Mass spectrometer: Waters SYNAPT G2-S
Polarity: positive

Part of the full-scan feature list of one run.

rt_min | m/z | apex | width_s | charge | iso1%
11.88 | 408.377 | 2.6e2 | 11 | - | -
11.88 | 319.232 | 2.6e2 | 10 | - | -
11.88 | 1064.365 | 2.5e2 | 4 | - | -
11.88 | 265.258 | 2.4e2 | 3 | - | -
11.89 | 297.247 | 4.6e2 | 10 | - | -
11.89 | 858.544 | 3.4e2 | 10 | - | -
11.89 | 263.243 | 3.1e2 | 5 | - | -
11.89 | 1068.664 | 2.6e2 | 9 | - | -
11.89 | 226.222 | 1.9e2 | 5 | - | -
11.89 | 738.640 | 1.6e2 | 6 | - | -
11.90 | 105.036 | 4.7e2 | 13 | - | -
11.90 | 1030.375 | 4.2e2 | 6 | - | -
11.90 | 612.373 | 3.7e2 | 5 | - | -
11.90 | 437.323 | 2.3e2 | 4 | - | -
11.90 | 642.566 | 1.3e2 | 4 | - | -
11.92 | 386.306 | 5.4e2 | 6 | - | -
11.92 | 513.427 | 5.3e2 | 4 | - | -
11.92 | 627.506 | 4.3e2 | 6 | - | -
11.92 | 889.583 | 4.1e2 | 10 | - | -
11.92 | 596.336 | 3.9e2 | 5 | - | -
11.92 | 399.333 | 3.7e2 | 5 | - | -
11.92 | 938.593 | 3.1e2 | 4 | - | -
11.92 | 627.343 | 3.1e2 | 7 | - | -
11.94 | 487.236 | 3.7e2 | 4 | - | -
11.94 | 515.357 | 3.5e2 | 12 | - | -
11.94 | 343.307 | 3.2e2 | 5 | - | -
11.94 | 581.343 | 2.1e2 | 6 | - | -
11.94 | 766.674 | 4.2e2 | 4 | - | -
11.94 | 617.313 | 3.6e2 | 11 | - | -
11.94 | 98.986 | 3.0e2 | 9 | - | -
11.94 | 897.513 | 2.3e2 | 6 | - | -
11.94 | 343.238 | 2.3e2 | 10 | - | -
11.95 | 668.542 | 4.9e2 | 4 | - | -
11.95 | 361.280 | 3.6e2 | 20 | - | -
11.95 | 540.458 | 3.6e2 | 10 | - | -
11.95 | 373.317 | 3.6e2 | 11 | - | -
11.95 | 584.342 | 2.3e2 | 6 | - | -
11.95 | 95.088 | 2.2e2 | 8 | - | -
11.95 | 771.509 | 2.1e2 | 1 | - | -
11.95 | 602.533 | 2.0e2 | 2 | - | -
11.95 | 339.296 | 5.6e2 | 1 | - | -
11.95 | 663.349 | 5.0e2 | 1 | - | -
11.95 | 645.343 | 4.1e2 | 7 | - | -
11.95 | 417.343 | 3.9e2 | 8 | - | -
11.95 | 1022.399 | 3.5e2 | 9 | - | -
11.95 | 533.360 | 2.9e2 | 6 | - | -
11.95 | 280.268 | 2.1e2 | 4 | - | -
11.95 | 520.350 | 1.7e2 | 4 | - | -
11.95 | 457.334 | 5.6e2 | 6 | - | -
11.95 | 561.410 | 5.6e2 | 6 | - | -
11.95 | 772.533 | 5.6e2 | 9 | - | -
11.95 | 1034.397 | 5.1e2 | 4 | - | -
11.95 | 619.321 | 4.9e2 | 5 | - | -
11.95 | 981.619 | 4.7e2 | 14 | - | -
11.95 | 419.324 | 3.8e2 | 6 | - | -
11.95 | 187.149 | 3.4e2 | 10 | - | -
11.95 | 577.379 | 3.0e2 | 1 | - | -
11.95 | 467.213 | 2.8e2 | 1 | - | -
11.95 | 860.551 | 2.4e2 | 5 | - | -
11.95 | 431.324 | 2.1e2 | 3 | - | -
11.95 | 647.308 | 2.1e2 | 9 | - | -
11.95 | 124.027 | 2.0e2 | 4 | - | -
11.95 | 420.197 | 1.9e2 | 1 | - | -
11.95 | 853.489 | 1.7e2 | 3 | - | -
11.96 | 445.300 | 4.1e2 | 14 | - | -
11.96 | 495.400 | 3.9e2 | 11 | - | -
11.96 | 888.569 | 3.3e2 | 7 | - | -
11.96 | 316.290 | 3.0e2 | 4 | - | -
11.96 | 591.267 | 2.8e2 | 6 | - | -
11.96 | 343.270 | 2.5e2 | 11 | - | -
11.96 | 760.474 | 5.4e2 | 6 | - | -
11.96 | 1006.378 | 4.6e2 | 2 | - | -
11.96 | 200.205 | 2.8e2 | 16 | - | -
11.96 | 580.538 | 2.6e2 | 5 | - | -
11.96 | 533.354 | 2.6e2 | 7 | - | -
11.96 | 807.602 | 2.6e2 | 13 | - | -
11.96 | 559.387 | 2.2e2 | 5 | - | -
11.98 | 400.351 | 4.0e2 | 6 | - | -
11.98 | 345.252 | 3.3e2 | 5 | - | -
11.98 | 788.506 | 2.9e2 | 4 | - | -
11.98 | 628.607 | 2.6e2 | 5 | - | -
11.98 | 495.259 | 1.8e2 | 8 | - | -
11.98 | 628.513 | 5.0e2 | 5 | - | -
11.98 | 421.348 | 4.9e2 | 6 | - | -
11.98 | 601.483 | 3.0e2 | 9 | - | -
11.98 | 749.528 | 2.7e2 | 8 | - | -
11.98 | 170.100 | 2.2e2 | 4 | - | -
11.98 | 672.426 | 2.1e2 | 5 | - | -
11.99 | 1030.370 | 4.2e2 | 4 | - | -
11.99 | 761.482 | 3.6e2 | 13 | - | -
11.99 | 471.333 | 3.4e2 | 3 | - | -
11.99 | 385.318 | 3.0e2 | 7 | - | -
11.99 | 379.311 | 2.1e2 | 4 | - | -
11.99 | 707.381 | 2.0e2 | 4 | - | -
11.99 | 635.301 | 1.9e2 | 3 | - | -
11.99 | 620.327 | 1.9e2 | 4 | - | -
11.99 | 875.522 | 1.8e2 | 4 | - | -
12.00 | 583.316 | 4.1e2 | 4 | - | -
12.02 | 578.319 | 3.2e2 | 9 | - | -
12.02 | 815.584 | 2.7e2 | 4 | - | -
